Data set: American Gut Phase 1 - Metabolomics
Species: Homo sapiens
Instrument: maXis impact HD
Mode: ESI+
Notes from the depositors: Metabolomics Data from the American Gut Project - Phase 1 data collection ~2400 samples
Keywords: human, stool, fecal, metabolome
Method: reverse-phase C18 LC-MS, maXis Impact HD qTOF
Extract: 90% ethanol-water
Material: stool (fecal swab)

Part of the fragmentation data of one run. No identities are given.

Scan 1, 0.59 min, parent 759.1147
(115.036,5) | (121.065,9) | (136.935,6) | (138.090,69) | (149.998,5) | (229.922,5) | (244.930,6) | (392.020,5) | (395.960,7) | (413.973,6) | (445.095,5) | (478.990,5) | (506.879,5) | (558.012,5) | (580.982,6) | (591.562,5) | (622.026,100) | (622.118,6) | (623.037,23) | (644.026,8) | (645.006,6) | (739.963,12)

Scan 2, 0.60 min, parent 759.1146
(121.065,35) | (122.066,9) | (138.095,15) | (140.069,5) | (283.952,5) | (289.942,5) | (291.912,5) | (302.856,5) | (309.923,5) | (311.036,5) | (331.953,5) | (351.970,6) | (366.085,4) | (403.017,5) | (521.860,6) | (540.007,9) | (569.691,6) | (621.849,5) | (622.029,100) | (622.237,5) | (623.032,13) | (718.961,5)

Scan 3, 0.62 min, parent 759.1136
(121.064,26) | (122.068,7) | (138.090,39) | (139.096,5) | (244.931,4) | (274.935,5) | (295.914,4) | (311.950,5) | (366.924,3) | (413.975,7) | (470.469,3) | (477.985,5) | (487.433,4) | (539.902,4) | (540.006,7) | (555.986,3) | (602.011,3) | (621.959,4) | (622.028,100) | (623.030,15) | (623.428,4) | (739.978,4)

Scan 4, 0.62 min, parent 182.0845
(97.969,7) | (107.072,12) | (118.942,15) | (119.049,7) | (121.063,6) | (123.043,51) | (129.977,12) | (131.972,7) | (136.076,100) | (136.961,6) | (139.963,4) | (141.959,25) | (147.042,6) | (159.967,14) | (165.054,37) | (166.064,9) | (178.122,7)

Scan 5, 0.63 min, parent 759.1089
(121.064,27) | (122.065,4) | (138.092,37) | (246.918,4) | (247.948,4) | (307.954,4) | (321.050,4) | (334.958,4) | (349.962,6) | (351.948,4) | (396.959,5) | (517.101,4) | (521.030,4) | (527.964,4) | (540.014,9) | (558.014,11) | (569.987,6) | (622.029,100) | (623.031,28) | (646.047,4) | (660.513,5) | (739.986,5)

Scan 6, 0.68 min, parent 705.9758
(82.944,10) | (84.910,10) | (156.073,8) | (227.896,14) | (269.934,9) | (290.952,9) | (292.946,9) | (425.926,7) | (451.055,8) | (491.251,12) | (497.886,9) | (525.009,7) | (539.018,10) | (542.954,8) | (567.489,7) | (582.022,7) | (602.023,39) | (620.617,9) | (644.012,100) | (644.937,7) | (645.002,8) | (705.980,43)

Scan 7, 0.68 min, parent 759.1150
(80.939,4) | (121.064,20) | (138.091,44) | (139.095,3) | (140.041,4) | (226.085,3) | (227.914,3) | (264.932,3) | (270.923,3) | (402.760,4) | (413.975,4) | (455.977,3) | (475.999,3) | (540.003,10) | (541.994,3) | (561.872,3) | (563.050,4) | (590.922,3) | (620.875,6) | (622.029,100) | (623.033,16) | (624.035,5)

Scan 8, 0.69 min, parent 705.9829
(83.020,6) | (88.114,7) | (176.065,8) | (229.922,6) | (274.994,8) | (331.955,7) | (407.919,9) | (446.232,8) | (467.042,6) | (509.949,9) | (515.282,6) | (582.014,11) | (582.046,9) | (602.030,15) | (604.025,7) | (622.027,15) | (641.033,7) | (644.011,100) | (645.005,11) | (673.182,8) | (673.576,8) | (705.982,55)

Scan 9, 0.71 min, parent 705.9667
(84.911,5) | (245.072,5) | (272.978,4) | (331.950,5) | (357.950,4) | (392.950,5) | (397.866,5) | (480.989,4) | (498.004,5) | (500.108,10) | (540.023,8) | (572.287,5) | (599.949,5) | (602.025,31) | (603.023,4) | (643.918,5) | (644.008,100) | (644.274,5) | (645.013,16) | (650.030,7) | (669.493,5) | (705.974,48)

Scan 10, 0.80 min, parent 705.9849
(191.961,7) | (227.896,9) | (244.928,6) | (306.023,9) | (330.948,7) | (348.070,7) | (358.883,10) | (522.005,6) | (568.175,6) | (591.962,7) | (598.776,10) | (602.013,27) | (644.011,100) | (644.665,9) | (644.999,10) | (645.030,7) | (645.955,7) | (661.999,9) | (665.967,7) | (680.093,9) | (685.977,9) | (705.980,67)

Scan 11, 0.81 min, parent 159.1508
(84.950,7) | (86.098,34) | (97.064,7) | (97.969,19) | (114.970,7) | (124.997,5) | (125.012,10) | (135.947,5) | (140.977,7) | (141.960,9) | (142.123,17) | (159.151,100)

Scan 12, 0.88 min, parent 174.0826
(85.962,41) | (98.966,31) | (106.988,49) | (120.047,33) | (128.109,33) | (153.952,43) | (157.092,37) | (174.081,100)

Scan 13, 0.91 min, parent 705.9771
(84.961,5) | (191.960,5) | (235.015,5) | (245.938,5) | (250.976,5) | (316.949,5) | (325.831,5) | (355.198,6) | (426.021,7) | (461.343,7) | (533.923,5) | (547.874,5) | (602.022,11) | (613.412,7) | (617.968,5) | (622.044,8) | (623.051,7) | (627.870,5) | (643.931,11) | (644.010,100) | (645.013,10) | (705.980,61)

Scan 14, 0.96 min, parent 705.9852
(240.941,4) | (248.981,7) | (321.209,4) | (331.964,7) | (371.972,4) | (384.796,4) | (416.430,5) | (427.440,5) | (456.003,6) | (518.000,7) | (527.090,5) | (539.999,4) | (562.030,6) | (582.008,5) | (602.024,12) | (644.009,100) | (644.957,6) | (645.019,23) | (646.028,7) | (659.002,4) | (677.985,5) | (705.979,37)

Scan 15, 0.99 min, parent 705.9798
(84.062,6) | (190.980,6) | (211.921,8) | (232.922,7) | (329.959,8) | (405.900,6) | (435.970,7) | (447.118,7) | (496.059,7) | (534.612,7) | (580.980,6) | (582.010,12) | (601.955,6) | (602.018,23) | (603.000,6) | (604.667,7) | (620.419,13) | (642.218,9) | (644.013,100) | (645.015,35) | (685.967,10) | (705.978,79)

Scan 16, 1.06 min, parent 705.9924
(183.949,4) | (221.933,8) | (247.932,5) | (320.999,8) | (329.962,4) | (331.956,4) | (353.125,4) | (355.945,4) | (377.927,4) | (456.000,4) | (467.010,4) | (491.938,4) | (539.020,4) | (539.996,4) | (543.823,5) | (550.356,6) | (590.451,7) | (602.011,6) | (603.032,8) | (622.041,8) | (644.011,100) | (645.008,14)

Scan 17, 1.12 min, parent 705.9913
(190.046,10) | (363.777,11) | (371.953,7) | (372.950,7) | (393.966,7) | (460.906,10) | (472.819,12) | (505.796,7) | (518.032,12) | (540.003,8) | (562.007,8) | (577.877,9) | (602.029,58) | (603.041,12) | (608.527,12) | (612.999,6) | (622.046,6) | (644.012,100) | (644.999,23) | (665.960,7) | (685.966,14) | (705.982,59)

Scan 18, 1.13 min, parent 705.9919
(253.971,7) | (319.198,6) | (328.824,8) | (337.947,6) | (433.923,10) | (447.129,6) | (453.956,8) | (456.692,6) | (468.919,6) | (480.805,6) | (511.155,6) | (542.012,9) | (582.010,15) | (602.018,21) | (602.994,9) | (622.026,12) | (637.871,6) | (644.013,100) | (645.015,11) | (646.020,6) | (655.983,6) | (685.991,9)

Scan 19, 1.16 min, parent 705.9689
(113.986,10) | (229.056,7) | (244.971,8) | (269.951,12) | (290.918,10) | (348.818,9) | (354.955,7) | (477.998,9) | (518.004,11) | (520.001,11) | (532.844,6) | (582.015,20) | (582.071,8) | (589.378,6) | (602.027,30) | (604.028,6) | (622.025,11) | (629.913,7) | (643.935,13) | (644.006,100) | (645.018,21) | (654.729,10)

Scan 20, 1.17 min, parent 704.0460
(80.950,8) | (289.940,7) | (382.867,6) | (390.126,7) | (393.966,7) | (394.075,7) | (477.919,5) | (539.020,8) | (544.689,10) | (582.024,13) | (602.035,11) | (607.789,5) | (608.466,9) | (622.065,11) | (625.208,7) | (643.948,10) | (644.015,100) | (645.005,17) | (648.435,6) | (665.966,6) | (682.003,8) | (685.966,13)

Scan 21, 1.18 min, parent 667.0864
(185.949,4) | (248.979,10) | (287.948,6) | (291.943,6) | (300.049,5) | (328.957,8) | (337.203,7) | (351.416,5) | (353.956,6) | (371.020,6) | (456.996,7) | (478.998,5) | (539.967,5) | (543.325,8) | (557.831,8) | (621.946,5) | (622.030,100) | (622.967,6) | (623.020,15) | (624.051,6) | (640.993,9) | (658.861,7)

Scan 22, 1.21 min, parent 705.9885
(180.109,6) | (290.935,5) | (331.950,7) | (377.035,6) | (402.016,5) | (410.986,5) | (512.988,6) | (517.994,9) | (550.063,5) | (566.735,6) | (571.912,6) | (581.977,6) | (589.065,6) | (589.345,10) | (602.019,10) | (609.836,5) | (610.977,5) | (633.599,5) | (644.013,100) | (645.017,14) | (646.017,5) | (705.982,42)

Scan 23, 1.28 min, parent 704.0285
(80.949,9) | (243.943,7) | (288.911,5) | (317.950,5) | (353.959,6) | (371.014,6) | (381.947,10) | (402.925,6) | (406.964,7) | (433.991,6) | (463.817,7) | (477.994,6) | (497.980,7) | (511.332,7) | (511.951,7) | (542.012,7) | (562.012,18) | (602.022,18) | (623.035,6) | (636.934,8) | (644.009,100) | (645.021,14)

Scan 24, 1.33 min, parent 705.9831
(221.937,10) | (254.922,6) | (314.874,7) | (353.193,7) | (373.933,10) | (393.948,8) | (449.470,7) | (454.467,9) | (520.003,7) | (581.982,6) | (602.027,34) | (622.039,6) | (644.009,100) | (645.032,9) | (646.016,10) | (650.745,7) | (663.961,6) | (665.964,8) | (665.994,8) | (669.960,8) | (678.008,7) | (705.982,62)

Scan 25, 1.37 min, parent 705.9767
(84.079,8) | (84.959,8) | (88.111,7) | (221.072,7) | (235.994,8) | (247.932,6) | (327.023,6) | (328.924,6) | (332.832,9) | (455.998,7) | (459.773,7) | (498.995,5) | (595.715,10) | (602.024,16) | (603.003,5) | (611.964,6) | (627.585,10) | (644.010,100) | (645.014,26) | (658.021,7) | (685.940,8) | (705.974,32)

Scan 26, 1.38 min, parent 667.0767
(277.210,4) | (314.013,4) | (329.958,5) | (331.957,9) | (351.944,4) | (371.975,4) | (373.956,5) | (392.924,7) | (413.967,6) | (414.961,4) | (455.987,8) | (510.160,5) | (529.116,8) | (539.780,8) | (540.010,12) | (551.727,6) | (558.027,4) | (609.258,6) | (621.899,4) | (622.028,100) | (623.026,17) | (623.161,4)

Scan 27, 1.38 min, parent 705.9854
(126.055,7) | (248.982,11) | (263.946,7) | (331.952,17) | (396.364,17) | (446.127,7) | (457.996,8) | (472.912,10) | (520.015,11) | (539.024,7) | (569.283,7) | (596.451,8) | (597.966,9) | (602.024,16) | (643.895,8) | (644.015,100) | (645.015,23) | (646.019,12) | (685.971,8) | (686.145,7) | (703.211,7) | (705.977,97)

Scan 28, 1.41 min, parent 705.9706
(191.963,6) | (214.878,4) | (246.978,5) | (248.914,4) | (286.936,4) | (371.972,10) | (456.884,4) | (501.033,6) | (515.788,5) | (530.043,5) | (532.538,4) | (563.002,6) | (582.081,6) | (587.917,4) | (593.588,7) | (602.022,5) | (637.992,4) | (640.902,4) | (644.010,100) | (645.032,18) | (658.423,4) | (705.977,36)

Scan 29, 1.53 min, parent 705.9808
(80.948,6) | (84.911,12) | (163.952,5) | (271.936,8) | (321.871,6) | (370.807,6) | (373.962,9) | (421.242,5) | (455.988,5) | (556.978,6) | (561.995,5) | (575.974,7) | (602.027,25) | (603.019,6) | (611.222,7) | (635.962,6) | (637.986,5) | (644.011,100) | (645.004,15) | (647.518,5) | (665.978,6) | (705.984,40)

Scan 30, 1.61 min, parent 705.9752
(191.959,5) | (248.923,5) | (289.935,4) | (349.966,5) | (354.970,4) | (382.881,4) | (393.972,8) | (394.965,11) | (443.166,5) | (457.920,4) | (472.958,5) | (475.999,4) | (481.697,5) | (537.749,5) | (582.027,6) | (602.013,17) | (607.681,4) | (610.696,4) | (629.968,10) | (644.011,100) | (645.014,5) | (685.972,5)
